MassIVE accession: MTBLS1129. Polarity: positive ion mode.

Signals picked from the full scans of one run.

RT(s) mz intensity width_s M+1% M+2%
135 165.046 4.4e3 20 - -
135 130.016 2.9e3 3 - -
135 200.996 2.1e3 24 - -
135 485.356 5.3e3 2 28 -
135 420.259 3.0e3 2 21 -
135 339.068 2.4e3 92 21 -
136 118.122 7.7e3 24 9 -
136 70.013 6.3e3 122 - -
136 272.936 8.5e3 4 - -
136 282.907 3.7e3 4 - -
136 213.115 2.8e3 3 - -
137 274.968 4.7e3 2 - -
137 271.916 4.1e3 37 - -
137 129.978 3.4e3 5 - -
137 257.099 2.0e3 2 - -
138 259.974 2.1e3 2 - -
138 500.925 2.0e3 2 67 -
138 201.110 4.8e3 2 - -
138 263.138 2.2e3 2 - -
138 277.103 5.0e3 1 - -
138 274.965 4.7e3 29 - -
138 320.080 4.1e3 5 - -
138 218.974 2.9e3 10 - -
138 588.817 2.1e3 3 36 -
138 133.084 1.9e3 2 - -
138 307.935 1.9e3 9 - -
138 136.062 1.3e4 5 7 -
138 353.219 3.8e3 4 - -
139 230.138 4.9e3 5 - -
139 247.952 1.9e3 3 - -
139 216.086 1.9e3 3 - -
139 569.318 3.6e3 2 - -
139 569.070 2.6e3 2 99 -
139 236.992 3.1e3 5 - -
140 275.111 6.3e3 2 - -
140 297.091 3.2e3 2 - -
140 447.989 2.7e3 2 57 -
140 147.034 2.1e3 8 - -
140 346.223 1.5e4 2 - -
140 229.152 3.5e3 5 - -
140 448.241 2.8e3 3 - -
140 596.985 2.4e3 2 88 -
141 205.097 1.2e4 2 13 -
141 622.325 9.5e3 2 7 -
141 178.134 8.2e3 2 12 -
141 289.049 7.8e3 2 - -
141 622.075 7.1e3 2 92 -
141 159.091 5.5e3 2 - -
141 498.063 4.4e3 2 - -
141 132.080 4.0e3 2 - -
141 117.057 3.7e3 3 - -
141 498.264 3.6e3 2 - -
141 622.829 3.4e3 2 - -
141 497.862 3.2e3 3 - -
141 373.003 3.1e3 2 - -
141 306.040 2.9e3 2 - -
141 142.065 2.3e3 2 - -
141 302.078 2.3e3 3 - -
141 829.428 2.0e3 3 - -
141 498.463 1.9e3 2 - -
141 170.057 6.9e3 2 - -
141 115.054 3.1e3 2 - -
141 258.130 2.9e3 11 - -
141 227.081 2.4e3 2 - -
141 631.808 2.0e3 3 49 -
141 279.092 6.0e3 26 - -
141 590.313 2.5e3 3 - -
141 255.003 2.0e3 3 - -
142 439.241 4.4e3 2 76 -
142 566.888 2.0e3 2 - -
142 708.356 3.3e3 2 45 -
142 130.015 2.9e3 1 - -
142 708.105 2.5e3 2 123 -
142 566.688 2.2e3 2 - -
142 216.089 2.1e3 2 - -
143 302.196 3.4e3 2 - -
143 441.331 9.6e3 2 26 -
143 221.169 8.0e3 2 - -
143 114.091 4.4e3 2 - -
143 199.188 3.3e3 131 - -
143 256.954 3.1e3 8 - -
143 682.039 4.3e3 2 128 -
144 139.018 1.5e4 170 - -
144 692.043 5.2e3 2 112 -
144 437.261 4.8e3 2 49 -
144 301.075 2.3e3 43 - -
144 218.974 2.9e3 3 - -
144 302.927 2.3e3 106 - -
145 197.172 1.1e4 50 - -
145 282.907 3.8e3 4 - -
145 472.924 3.3e3 2 89 -
145 590.056 2.5e3 2 80 -
145 276.181 2.1e3 2 - -
145 282.903 3.8e3 12 - -
145 245.917 2.1e3 10 - -
145 261.143 3.0e3 2 - -
145 241.999 2.8e3 2 - -
146 676.341 2.4e3 2 - -
146 384.770 2.1e3 2 47 -
146 236.992 3.0e3 2 - -
146 124.041 2.6e3 46 - -
146 533.864 2.2e3 2 - -
147 321.129 5.2e3 2 - -
147 300.202 5.1e3 2 - -
147 260.925 2.4e3 16 - -
147 667.076 2.2e3 2 - -
147 529.789 2.8e3 2 51 -
147 219.899 2.1e3 5 - -
147 155.154 1.0e4 2 10 -
147 218.151 7.7e3 83 - -
147 255.010 2.4e3 4 - -
148 316.211 5.4e3 2 18 -
148 201.109 3.2e3 2 - -
148 220.026 5.3e3 3 - -
149 319.137 6.1e3 2 - -
149 341.118 5.5e3 2 - -
149 301.119 7.7e3 4 14 -
149 146.029 2.2e3 87 - -
150 384.770 1.0e4 2 - -
150 272.933 9.3e3 4 - -
150 174.021 1.5e4 2 7 -
150 213.983 3.5e3 2 - -
150 341.926 2.0e3 3 - -
151 258.130 2.5e3 3 - -
151 230.138 2.1e3 4 - -
151 448.838 1.2e4 2 - -
151 280.097 7.9e3 2 - -
151 88.023 7.7e3 1 - -
151 151.035 7.2e3 114 - -
151 231.907 6.8e3 25 - -
151 188.917 6.2e3 1 - -
151 100.112 4.8e3 1 - -
151 77.039 4.7e3 2 - -
151 458.857 4.1e3 2 - -
151 229.143 3.6e3 5 - -
151 461.809 2.6e3 2 - -
151 135.118 2.2e3 2 - -
151 228.934 2.1e3 3 - -
151 361.864 2.0e3 15 - -
151 216.086 2.2e3 4 - -
151 147.035 2.2e3 11 - -
151 259.974 2.2e3 8 - -
152 585.373 1.2e4 2 30 -
152 293.189 4.0e3 2 - -
152 597.303 2.7e3 2 92 -
152 263.928 2.4e3 7 - -
152 275.987 2.3e3 14 - -
152 308.956 2.1e3 33 - -
152 165.044 3.7e3 4 - -
153 257.979 1.2e4 4 - -
153 282.907 4.2e3 6 - -
153 245.917 2.4e3 2 - -
153 145.001 3.7e3 43 - -
153 216.083 1.9e3 3 - -
153 130.158 1.1e4 3 10 -
153 230.889 3.3e3 143 - -
154 365.155 7.2e3 2 - -
154 229.139 1.9e3 5 - -
154 279.133 8.3e3 1 16 -
154 147.092 5.7e3 3 16 -
154 255.010 1.9e3 3 - -
155 118.122 8.0e3 68 - -
155 125.037 2.2e3 33 - -
155 204.890 2.1e3 38 - -
156 271.916 4.1e3 63 - -
156 241.999 2.7e3 3 - -
156 526.292 2.0e3 2 - -
156 385.143 7.0e3 2 - -
156 363.162 5.8e3 2 - -
156 358.206 2.3e3 2 - -
156 246.170 6.0e3 2 - -
156 660.631 1.2e4 3 - -
156 771.070 1.1e4 2 - -
156 578.425 7.1e3 3 - -
156 924.877 5.8e3 3 - -
156 661.203 5.8e3 3 - -
156 578.554 5.7e3 2 - -
156 924.475 5.3e3 2 23 -
156 660.488 5.3e3 3 29 -
156 594.560 2.4e3 3 - -
156 627.999 2.4e3 2 63 -
156 776.889 2.2e3 2 117 -
156 925.280 2.1e3 3 - -
156 792.573 2.0e3 2 - -
156 538.429 1.9e3 2 - -
156 932.262 1.9e3 3 - -
157 660.773 1.6e4 3 - -
157 660.919 1.3e4 3 - -
157 710.365 1.2e4 3 - -
157 770.566 1.1e4 3 131 -
157 621.447 9.8e3 2 - -
157 661.059 9.6e3 3 - -
157 621.319 9.0e3 2 - -
157 578.302 8.1e3 2 - -
157 993.704 8.0e3 2 - -
157 621.571 7.5e3 2 - -
157 709.648 7.3e3 2 50 -
157 621.195 7.3e3 2 55 -
157 827.754 6.9e3 2 81 -
157 679.212 6.8e3 2 - -
157 578.430 6.4e3 3 - -
157 710.507 6.4e3 2 - -
157 679.067 6.3e3 3 - -
157 924.677 6.0e3 3 - -
157 993.905 6.0e3 2 - -
157 993.305 5.9e3 2 35 -
157 792.077 5.6e3 2 - -
157 578.179 5.5e3 3 60 -
157 834.411 5.0e3 3 75 -
157 834.575 4.7e3 2 - -
157 770.399 4.6e3 2 70 -
157 679.353 4.1e3 3 - -
157 791.909 4.1e3 2 128 -
157 925.076 4.0e3 3 - -
157 834.246 3.8e3 2 121 -
157 792.410 3.6e3 2 - -
157 661.347 3.1e3 3 - -
157 594.310 3.1e3 3 38 -
157 621.072 3.0e3 3 - -
157 621.823 3.0e3 3 - -
157 594.438 2.9e3 3 - -
157 715.355 2.8e3 3 - -
157 679.497 2.6e3 2 - -
157 627.830 2.5e3 2 82 -
157 993.101 2.5e3 2 - -
157 715.502 2.4e3 2 - -
157 578.052 2.4e3 2 - -
157 777.063 2.3e3 3 74 -
157 932.470 2.1e3 2 - -
157 671.064 2.0e3 3 - -
157 924.274 2.0e3 2 - -
157 950.287 2.0e3 3 - -
157 678.783 2.0e3 3 - -
157 950.487 1.9e3 2 - -
157 642.339 1.8e3 3 - -
157 993.503 8.0e3 2 14 -
157 678.923 5.1e3 2 - -
157 652.804 3.3e3 3 64 -
157 994.102 3.3e3 3 - -
157 642.484 2.6e3 3 - -
157 258.130 2.5e3 6 - -
157 782.569 2.4e3 1 73 -
157 275.984 2.0e3 3 - -
157 745.418 5.8e3 2 34 -
157 392.187 4.6e3 2 39 -
157 207.148 3.8e3 2 - -
157 642.625 2.0e3 2 - -
158 257.975 1.1e4 5 - -
158 282.907 3.8e3 2 - -
158 373.214 2.9e3 2 49 -
158 520.504 1.1e4 2 - -
158 520.706 8.5e3 2 - -
158 650.379 8.0e3 2 - -
158 520.304 7.8e3 2 - -
158 650.127 5.7e3 2 113 -
158 520.906 5.0e3 2 - -
158 177.138 3.4e3 5 - -
158 650.881 3.0e3 3 - -
158 574.295 2.8e3 2 - -
158 521.108 2.1e3 2 - -
158 574.493 3.0e3 2 - -
158 574.696 2.6e3 2 - -
158 433.922 2.0e3 2 39 -
159 677.496 3.6e3 3 - -
159 677.352 2.6e3 2 - -
159 733.844 2.6e3 2 61 -
159 592.934 2.1e3 3 - -
159 790.569 1.9e3 3 - -
159 593.186 1.9e3 2 - -
159 593.063 2.3e3 3 - -
159 677.782 2.3e3 2 - -
159 677.642 2.9e3 3 - -
159 592.815 2.0e3 3 - -
159 790.071 1.9e3 3 150 -
160 409.183 5.3e3 2 22 -
160 362.243 3.2e3 3 19 -
160 218.974 3.0e3 5 - -
160 593.910 1.4e4 2 6 -
160 594.108 1.3e4 2 - -
160 593.707 9.8e3 2 - -
160 742.131 6.0e3 2 50 -
160 495.261 4.0e3 1 - -
160 594.508 4.0e3 2 - -
160 494.921 2.3e3 2 - -
160 601.696 2.2e3 2 - -
160 601.493 2.0e3 3 - -
161 594.308 7.8e3 2 - -
161 495.090 4.4e3 2 58 -
161 741.878 4.1e3 2 138 -
161 263.928 2.4e3 17 - -
161 699.353 2.9e3 2 - -
161 336.192 4.8e3 2 - -
161 387.157 4.0e3 3 - -
161 377.146 3.0e3 2 - -
161 216.131 2.6e3 2 - -
161 699.101 2.1e3 2 94 -
161 255.010 2.1e3 8 - -
161 236.999 3.2e3 2 - -
162 617.361 1.5e4 2 25 -
162 257.979 1.1e4 17 - -
162 328.158 4.4e3 2 36 -
162 407.188 5.1e3 2 17 -
162 429.172 3.4e3 2 - -
162 147.091 1.6e4 4 11 -
162 766.563 4.6e3 2 - -
162 766.760 3.9e3 3 - -
162 319.166 2.5e3 2 - -
162 793.184 1.9e3 2 - -
163 948.462 1.5e4 2 12 -
163 948.212 1.2e4 2 91 -
163 777.631 1.1e4 2 153 -
163 759.373 1.1e4 2 - -
163 758.573 7.6e3 2 - -
163 948.960 7.3e3 2 - -
163 759.573 6.0e3 2 - -
163 330.205 5.0e3 2 23 -
163 947.959 4.3e3 2 - -
163 766.362 4.1e3 2 - -
163 957.946 3.2e3 2 - -
163 957.698 2.9e3 2 108 -
163 766.962 2.5e3 2 - -
163 207.124 2.5e3 2 - -
163 830.391 2.3e3 2 - -
163 787.116 2.2e3 3 128 -
163 766.161 1.9e3 2 - -
163 787.367 3.2e3 2 55 -
163 749.373 5.0e3 2 49 -
164 749.122 3.0e3 2 133 -
164 275.987 2.1e3 11 - -
165 491.934 2.2e3 3 67 -
165 398.222 5.5e3 2 45 -
165 478.236 3.4e3 2 59 -
165 478.488 3.3e3 2 - -
165 415.252 1.0e4 2 18 -
165 274.965 4.1e3 4 - -
165 453.209 4.0e3 2 - -
165 240.968 2.1e3 3 - -
165 637.311 2.0e3 1 90 -
166 538.782 2.7e3 2 40 -
166 538.532 2.4e3 2 83 -
166 125.041 2.0e3 5 - -
166 300.199 1.4e4 2 36 -
166 272.936 1.0e4 5 - -
166 279.092 6.1e3 18 - -
166 360.237 4.5e3 2 20 -
166 218.977 2.8e3 7 - -
167 245.914 2.4e3 5 - -
167 219.896 2.3e3 3 - -
167 254.141 2.1e3 3 - -
167 204.888 1.9e3 14 - -
167 282.903 4.2e3 7 16 -
167 124.040 2.6e3 4 - -
167 255.010 2.0e3 10 - -
168 441.788 6.2e3 3 51 -
168 451.217 4.3e3 2 16 -
168 242.002 3.0e3 3 - -
168 229.139 2.1e3 8 - -
168 294.861 2.0e3 2 - -
168 307.935 1.9e3 21 - -
168 274.968 4.2e3 9 - -
168 245.135 2.8e3 2 - -
168 278.184 2.4e3 2 - -
168 259.977 1.9e3 5 - -
168 555.363 5.1e3 2 25 -
168 173.929 2.9e3 29 - -
169 609.293 1.0e4 2 36 8
169 305.151 9.6e3 2 44 -
169 443.269 3.0e3 2 73 -
170 236.999 3.2e3 7 - -
170 245.917 2.7e3 8 - -
170 299.896 2.0e3 50 - -
170 459.278 4.5e3 2 25 -
170 258.130 2.0e3 10 - -
170 497.238 2.0e3 2 - -
171 278.030 2.0e3 5 - -
171 89.507 2.8e3 115 - -
171 147.035 2.6e3 66 - -
172 259.150 2.0e3 7 - -
172 565.604 9.8e3 2 97 -
172 240.968 2.1e3 2 - -
172 594.614 6.1e3 3 91 -
172 495.242 2.2e3 2 - -
172 578.252 2.1e3 2 69 -
173 272.933 1.0e4 21 - -
173 520.802 3.3e3 2 79 -
173 416.227 2.5e3 4 - -
173 275.987 2.0e3 4 - -
173 516.311 3.3e3 3 - -
174 475.324 2.9e3 2 - -
174 525.287 1.0e4 2 23 -
175 186.036 3.4e3 106 - -
175 503.307 2.2e3 2 - -
175 240.965 1.9e3 2 - -
175 278.027 2.0e3 25 - -
175 699.406 2.4e3 3 41 -
175 334.221 2.2e3 2 - -
176 218.974 2.8e3 7 - -
176 245.914 2.5e3 3 - -
176 402.891 1.9e3 18 - -
176 405.229 2.9e3 2 47 -
